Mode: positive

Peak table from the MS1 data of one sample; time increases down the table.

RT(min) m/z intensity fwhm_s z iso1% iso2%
5.94 467.082 3.3e1 6 - - -
5.94 502.079 3.1e1 6 - - -
5.97 115.967 2.9e1 58 - - -
6.01 111.985 4.0e1 15 - - -
6.01 182.978 3.8e1 5 - - -
6.03 369.118 2.9e1 8 - - -
6.05 110.018 3.5e1 3 - - -
6.05 154.993 5.0e1 12 - - -
6.06 159.965 3.0e1 10 - - -
6.06 143.041 3.0e1 19 - - -
6.07 171.994 2.8e1 14 - - -
6.08 182.983 3.3e1 5 - - -
6.13 139.985 2.8e1 5 - - -
6.14 543.210 5.1e1 6 - - -
6.16 154.989 4.8e1 4 - - -
6.17 823.354 5.4e1 9 - - -
6.18 575.182 8.1e1 16 1 39 -
6.19 824.341 2.9e1 7 - - -
6.20 207.064 3.0e1 6 - - -
6.25 169.981 3.4e1 27 - - -
6.26 576.193 3.2e1 11 - - -
6.27 154.993 4.2e1 8 - - -
6.35 544.206 4.6e1 2 - - -
6.36 596.127 3.9e1 4 - - -
6.37 596.120 3.2e1 11 - - -
6.39 342.265 3.3e1 8 - - -
6.43 102.015 5.1e1 41 - - -
6.51 182.986 2.9e1 3 - - -
6.52 111.985 5.0e1 19 - - -
6.53 128.953 1.0e2 143 - - -
6.53 154.991 5.2e1 38 - - -
6.61 159.970 2.9e1 15 - - -
6.62 159.967 2.9e1 7 - - -
6.63 141.962 7.5e1 61 - - -
6.64 158.004 1.1e2 135 - - -
6.66 143.041 2.8e1 32 - - -
6.75 102.015 5.6e1 31 - - -
6.77 171.993 2.9e1 6 - - -
6.86 182.981 5.1e1 4 - - -
6.88 156.972 3.0e1 4 - - -
6.90 182.977 3.6e1 3 - - -
7.01 111.985 5.4e1 30 - - -
7.02 186.959 1.0e2 137 - - -
7.08 154.992 4.7e1 6 - - -
7.11 159.967 3.0e1 21 - - -
7.14 163.041 3.1e1 10 - - -
7.22 143.042 3.2e1 7 - - -
7.26 154.990 5.4e1 16 - - -
7.28 184.975 3.1e1 5 - - -
7.29 169.980 3.5e1 15 - - -
7.31 102.014 5.5e1 19 - - -
7.31 111.986 4.1e1 16 - - -
7.32 159.967 3.1e1 18 - - -
7.35 156.970 3.0e1 8 - - -
7.37 128.955 9.0e1 7 - - -
7.41 171.996 3.0e1 7 - - -
7.51 171.992 3.1e1 6 - - -
7.57 154.992 4.4e1 9 - - -
7.63 111.985 4.3e1 40 - - -
7.65 169.979 3.8e1 13 - - -
7.68 154.989 5.3e1 8 - - -
7.70 159.966 3.6e1 11 - - -
7.70 171.997 3.2e1 12 - - -
7.75 156.971 3.9e1 13 - - -
7.75 159.968 3.8e1 22 - - -
7.77 169.975 3.1e1 3 - - -
7.78 143.041 3.0e1 3 - - -
7.79 111.987 3.8e1 4 - - -
7.81 154.993 5.1e1 3 - - -
7.84 171.994 2.8e1 16 - - -
7.85 182.976 3.7e1 3 - - -
7.86 154.990 4.8e1 15 - - -
7.92 102.017 4.7e1 7 - - -
7.93 102.014 4.2e1 8 - - -
7.98 169.978 3.9e1 9 - - -
8.00 115.966 3.1e1 38 - - -
8.03 482.230 3.9e1 9 - - -
8.04 128.953 9.5e1 157 - - -
8.09 154.987 4.4e1 5 - - -
8.09 482.217 3.3e1 4 - - -
8.09 169.982 3.3e1 6 - - -
8.10 110.020 4.9e1 4 - - -
8.14 228.201 4.9e1 4 - - -
8.20 149.956 3.6e1 26 - - -
8.23 102.013 3.4e1 16 - - -
8.26 186.959 1.1e2 55 - - -
8.27 228.197 7.4e1 18 - - -
8.27 149.955 3.8e1 15 - - -
8.29 169.980 3.6e1 12 - - -
8.31 111.985 5.1e1 66 - - -
8.40 159.965 3.0e1 8 - - -
8.41 154.990 5.1e1 25 - - -
8.41 102.015 3.9e1 9 - - -
8.41 169.980 3.1e1 9 - - -
8.41 156.974 2.9e1 9 - - -
8.42 182.978 3.9e1 10 - - -
8.43 143.040 2.9e1 21 - - -
8.50 149.955 4.1e1 30 - - -
8.51 141.961 8.1e1 79 - - -
8.53 159.969 3.4e1 32 - - -
8.57 130.009 8.6e1 341 - - -
8.57 182.980 3.2e1 3 - - -
8.66 154.988 4.8e1 8 - - -
8.68 139.990 3.1e1 9 - - -
8.68 159.969 3.0e1 14 - - -
8.70 171.994 3.2e1 11 - - -
8.75 102.018 4.2e1 5 - - -
8.79 154.993 4.5e1 6 - - -
8.83 139.988 3.0e1 8 - - -
8.85 154.990 5.5e1 15 - - -
8.90 419.225 7.5e1 12 - - -
8.90 369.167 3.9e1 6 - - -
8.91 425.136 5.1e1 20 - - -
8.91 433.246 3.1e1 10 1 29 -
8.91 169.980 3.1e1 11 - - -
8.92 267.124 9.6e1 21 - - -
8.92 790.385 8.7e1 7 1 47 -
8.92 409.162 6.8e1 8 1 27 -
8.92 488.270 3.4e1 11 - - -
8.93 281.101 5.3e1 14 - - -
8.93 488.258 3.3e1 6 - - -
8.95 432.239 1.1e2 14 - - -
8.95 474.252 9.7e1 18 1 32 -
8.95 121.065 9.2e1 18 - - -
8.95 466.226 6.2e1 19 - - -
8.95 281.105 4.4e1 9 - - -
8.96 486.103 5.1e1 13 - - -
8.96 487.107 3.6e1 13 - - -
8.97 147.067 3.0e1 7 - - -
8.99 141.960 6.4e1 23 - - -
8.99 156.969 2.8e1 8 - - -
9.00 486.096 4.5e1 16 - - -
9.02 409.164 6.3e1 18 - - -
9.03 115.967 3.0e1 7 - - -
9.04 369.170 4.1e1 9 - - -
9.04 139.988 3.1e1 4 - - -
9.06 389.186 5.5e1 6 - - -
9.07 171.992 2.8e1 12 - - -
9.10 102.014 3.5e1 14 - - -
9.12 159.969 2.9e1 7 - - -
9.12 169.982 2.9e1 9 - - -
9.13 389.191 4.7e1 21 - - -
9.13 111.987 3.6e1 9 - - -
9.14 419.226 5.8e1 6 - - -
9.17 154.994 4.1e1 6 - - -
9.17 149.955 3.8e1 14 - - -
9.18 432.241 8.4e1 5 - - -
9.20 121.067 6.0e1 17 - - -
9.23 281.106 3.0e1 5 - - -
9.23 139.986 2.8e1 5 - - -
9.25 182.979 4.5e1 4 - - -
9.28 141.964 6.1e1 5 1 16 26
9.29 242.287 6.7e1 7 - - -
9.29 111.982 3.8e1 7 - - -
9.31 474.253 6.2e1 10 - - -
9.31 102.016 3.5e1 4 - - -
9.31 169.979 3.1e1 26 - - -
9.32 409.158 4.8e1 6 - - -
9.33 404.205 7.6e1 5 - - -
9.33 432.241 6.5e1 11 - - -
9.33 149.956 3.5e1 10 - - -
9.34 419.229 5.9e1 13 - - -
9.35 141.964 5.6e1 2 - - -
9.35 169.979 3.1e1 26 - - -
9.36 486.105 3.0e1 3 - - -
9.38 432.235 5.3e1 5 - - -
9.39 154.990 5.5e1 19 - - -
9.40 409.168 4.4e1 5 - - -
9.40 171.996 2.8e1 3 - - -
9.44 102.018 3.4e1 8 - - -
9.50 154.994 5.0e1 5 - - -
9.57 111.983 3.4e1 11 - - -
9.62 158.002 1.0e2 7 - - -
9.63 141.961 6.3e1 21 - - -
9.63 139.990 3.7e1 14 - - -
9.63 111.520 2.9e1 17 - - -
9.67 111.985 4.3e1 23 - - -
9.69 182.980 3.4e1 5 - - -
9.71 182.965 3.3e1 5 - - -
9.72 154.993 4.5e1 3 - - -
9.72 100.509 2.8e1 44 - - -
9.77 154.988 4.1e1 4 - - -
9.77 102.015 3.7e1 4 - - -
9.79 141.961 7.2e1 71 - - -
9.79 184.989 3.6e1 5 - - -
9.83 154.992 4.7e1 4 - - -
9.84 130.968 8.2e1 26 - - -
9.89 169.977 3.4e1 8 - - -
9.89 337.239 3.1e1 4 - - -
9.91 149.955 5.1e1 32 - - -
9.96 186.960 9.2e1 23 - - -
9.96 111.983 3.4e1 3 - - -
10.00 186.957 8.2e1 4 - - -
10.00 346.296 9.5e1 29 1 30 -
10.00 191.182 4.5e1 35 1 24 -
10.01 297.247 3.5e1 7 - - -
10.03 111.520 2.8e1 27 - - -
10.04 154.993 3.5e1 6 - - -
10.05 337.236 3.5e1 15 - - -
10.06 128.953 6.6e1 14 - - -
10.06 169.980 2.9e1 7 - - -
10.07 154.989 5.3e1 19 - - -
10.07 341.268 3.9e1 6 1 23 -
10.08 135.118 5.2e1 24 - - -
10.09 381.264 5.7e1 11 - - -
10.10 390.321 1.1e2 18 - - -
10.10 149.953 4.1e1 3 - - -
10.11 376.306 6.4e1 7 - - -
10.11 391.318 3.3e1 7 - - -
10.14 102.014 3.4e1 22 - - -
10.16 115.967 3.1e1 10 - - -
10.16 184.987 3.0e1 9 - - -
10.16 184.983 3.4e1 5 - - -
10.18 151.103 2.9e1 4 - - -
10.19 376.306 6.4e1 27 - - -
10.22 139.991 3.7e1 6 - - -
10.22 297.243 2.8e1 7 - - -
10.22 341.264 2.9e1 5 - - -
10.23 149.955 4.6e1 18 - - -
10.28 111.985 3.4e1 21 - - -
10.32 381.263 4.9e1 10 - - -
10.33 354.288 5.6e1 9 - - -
10.38 115.964 3.4e1 10 - - -
10.38 184.987 3.2e1 8 - - -
10.38 368.300 3.1e1 12 - - -
10.38 111.983 2.9e1 3 - - -
10.39 130.968 6.1e1 55 - - -
10.41 390.323 8.5e1 23 - - -
10.41 346.292 7.1e1 4 - - -
10.46 154.990 4.4e1 12 - - -
10.46 102.013 3.1e1 27 - - -
10.46 337.234 3.1e1 9 - - -
10.46 151.953 2.8e1 12 - - -
10.47 182.984 3.3e1 8 - - -
10.47 337.239 3.3e1 5 - - -
10.48 115.966 3.5e1 32 - - -
10.49 149.955 4.4e1 3 - - -
10.49 376.311 4.3e1 5 - - -
10.50 346.297 5.9e1 8 - - -
10.53 354.288 5.5e1 19 - - -
10.54 184.986 3.7e1 8 - - -
10.57 381.263 4.5e1 12 - - -
10.60 182.972 4.0e1 4 - - -
10.60 149.956 3.8e1 9 - - -
10.65 111.983 4.2e1 6 - - -
10.68 130.009 6.8e1 34 - - -
10.69 149.953 4.3e1 10 - - -
10.71 154.991 5.8e1 10 - - -
10.73 182.976 4.9e1 5 - - -
10.74 368.299 2.8e1 9 1 40 -
10.76 354.285 6.0e1 11 - - -
10.82 111.980 3.2e1 5 - - -
10.86 368.304 3.0e1 9 - - -
10.87 111.521 3.2e1 42 - - -
10.91 100.509 3.5e1 55 - - -
10.91 101.071 2.9e1 27 - - -
10.94 154.993 3.0e1 5 - - -
10.96 100.508 3.0e1 4 - - -
10.96 102.017 3.0e1 8 - - -
10.97 184.989 3.8e1 4 - - -
10.98 186.960 8.0e1 39 - - -
10.98 149.954 4.9e1 24 - - -
11.00 139.989 4.3e1 49 - - -
11.04 141.962 5.4e1 3 - - -
11.09 139.987 4.3e1 11 - - -
11.10 154.988 4.4e1 16 - - -
11.13 151.954 3.4e1 12 - - -
11.15 184.987 3.6e1 10 - - -
11.20 154.993 3.1e1 3 - - -
11.21 130.969 4.3e1 12 - - -
11.23 143.960 3.1e1 10 - - -
11.24 186.963 6.8e1 8 - - -
11.27 141.962 6.4e1 24 - - -
11.28 130.008 7.1e1 5 - - -
11.29 102.020 3.5e1 4 - - -
11.29 151.952 3.1e1 20 - - -
11.33 182.975 4.3e1 4 - - -
11.35 184.986 4.6e1 13 - - -
11.35 153.952 2.9e1 20 - - -
11.36 154.994 4.1e1 7 - - -
11.40 128.952 5.0e1 16 - - -
11.41 154.992 3.3e1 5 - - -
11.42 335.279 3.7e1 13 - - -
11.42 102.017 3.1e1 5 - - -
11.49 130.967 4.3e1 34 - - -
11.50 154.990 3.5e1 3 - - -
11.52 130.009 6.5e1 77 - - -
11.55 186.962 6.1e1 5 - - -
11.56 128.953 4.3e1 21 - - -
11.58 110.019 6.4e1 232 - - -
11.60 141.961 5.7e1 17 - - -
11.61 143.964 3.0e1 14 - - -
11.65 154.990 4.7e1 11 - - -
11.67 182.985 3.0e1 4 - - -
11.68 186.960 6.0e1 16 - - -
11.68 184.986 4.9e1 18 - - -
11.73 572.439 5.2e1 8 - - -
11.75 410.356 2.8e1 4 - - -
11.75 366.320 4.2e1 7 - - -
11.76 149.955 6.1e1 35 - - -
11.76 366.325 4.8e1 4 - - -
11.76 454.379 3.4e1 6 - - -
11.79 151.953 3.3e1 6 - - -
11.79 291.251 2.9e1 5 - - -
11.80 184.988 5.2e1 10 - - -
11.80 542.422 2.8e1 6 - - -
11.85 379.308 4.7e1 6 - - -
11.85 111.521 4.0e1 15 - - -
11.85 151.951 3.2e1 7 - - -
11.85 401.289 3.1e1 4 - - -
11.86 149.956 5.1e1 11 - - -
11.86 115.966 3.9e1 129 - - -
11.86 529.416 2.9e1 5 - - -
11.86 572.438 5.8e1 10 - - -
11.86 154.992 3.4e1 5 - - -
11.87 110.019 5.7e1 57 - - -
11.88 396.331 5.2e1 3 - - -
11.88 542.437 4.4e1 4 - - -
11.88 423.331 2.8e1 7 - - -
11.90 141.963 6.2e1 8 - - -
11.90 139.988 5.9e1 6 - - -
11.90 128.954 3.5e1 12 - - -
11.90 586.464 2.8e1 3 - - -
11.91 335.280 5.9e1 14 - - -
11.93 379.306 4.3e1 5 - - -
11.95 154.992 3.4e1 7 - - -
11.95 380.326 3.1e1 2 - - -
11.97 529.409 2.9e1 5 - - -
11.97 440.359 9.9e1 16 - - -
11.98 140.997 3.5e1 9 - - -
11.99 542.425 3.8e1 10 - - -
12.02 184.990 4.7e1 6 - - -
12.03 441.361 3.0e1 4 - - -
12.03 121.962 2.8e1 5 - - -
12.04 410.350 5.5e1 16 - - -
12.04 153.952 2.8e1 27 - - -
12.06 423.328 3.5e1 7 - - -
12.08 149.957 4.7e1 3 - - -
12.08 485.398 4.4e1 3 - - -
12.08 401.285 3.0e1 12 - - -
12.10 184.987 5.6e1 10 - - -
12.10 182.973 5.4e1 5 - - -
12.10 141.962 5.0e1 4 - - -
12.10 542.434 3.9e1 6 - - -
12.11 143.960 2.9e1 36 - - -
12.13 454.376 8.0e1 24 - - -
12.13 379.304 5.2e1 5 - - -
12.13 143.965 3.3e1 3 - - -
12.13 154.993 3.3e1 7 - - -
12.14 586.457 3.5e1 6 1 46 -
12.15 335.280 5.8e1 18 - - -
12.17 498.403 6.1e1 29 - - -
12.17 616.469 5.6e1 28 - - -
12.17 401.293 3.5e1 3 - - -
12.18 101.071 3.7e1 75 - - -
12.18 151.952 3.2e1 21 - - -
12.19 572.443 9.1e1 24 1 31 -
12.19 130.967 2.9e1 15 - - -
12.19 336.289 2.8e1 4 1 18 -
12.20 529.418 4.7e1 17 - - -
12.22 396.333 6.8e1 29 - - -
12.23 468.379 3.3e1 9 - - -
12.24 141.960 5.9e1 3 - - -
12.24 366.322 5.7e1 18 - - -
12.24 153.957 3.8e1 8 - - -
12.24 467.358 3.5e1 11 - - -
12.24 165.986 2.8e1 25 - - -
12.24 542.428 4.5e1 17 - - -
12.26 335.284 7.0e1 5 - - -
12.26 291.253 3.1e1 12 - - -
12.27 379.309 6.1e1 27 - - -
12.27 498.399 6.0e1 13 - - -
12.27 485.389 4.5e1 16 - - -
12.28 401.287 4.6e1 15 - - -
12.29 454.374 6.6e1 15 - - -
12.29 423.336 4.9e1 25 - - -
12.29 182.970 4.8e1 5 - - -
12.29 445.317 3.1e1 15 - - -
12.30 410.350 7.9e1 17 - - -
12.30 335.278 6.9e1 5 - - -
12.30 424.355 4.2e1 23 - - -
12.31 366.319 5.8e1 9 - - -
12.33 380.329 4.3e1 7 - - -
12.35 424.362 3.5e1 5 - - -
12.35 349.293 2.8e1 6 - - -
12.36 556.436 2.9e1 4 - - -
12.37 277.184 3.9e1 12 - - -
12.37 600.474 3.3e1 13 - - -
12.37 468.391 3.0e1 5 - - -
12.38 186.970 6.4e1 6 - - -
12.39 184.990 6.4e1 7 - - -
12.39 141.960 5.1e1 14 - - -
12.41 410.349 5.2e1 5 - - -
12.42 440.363 6.3e1 7 - - -
12.43 380.333 4.1e1 6 - - -
12.43 512.411 3.5e1 6 - - -
12.45 572.437 3.9e1 6 - - -
12.46 141.964 6.5e1 4 - - -
12.46 335.278 3.6e1 4 - - -
12.47 484.393 6.2e1 9 - - -
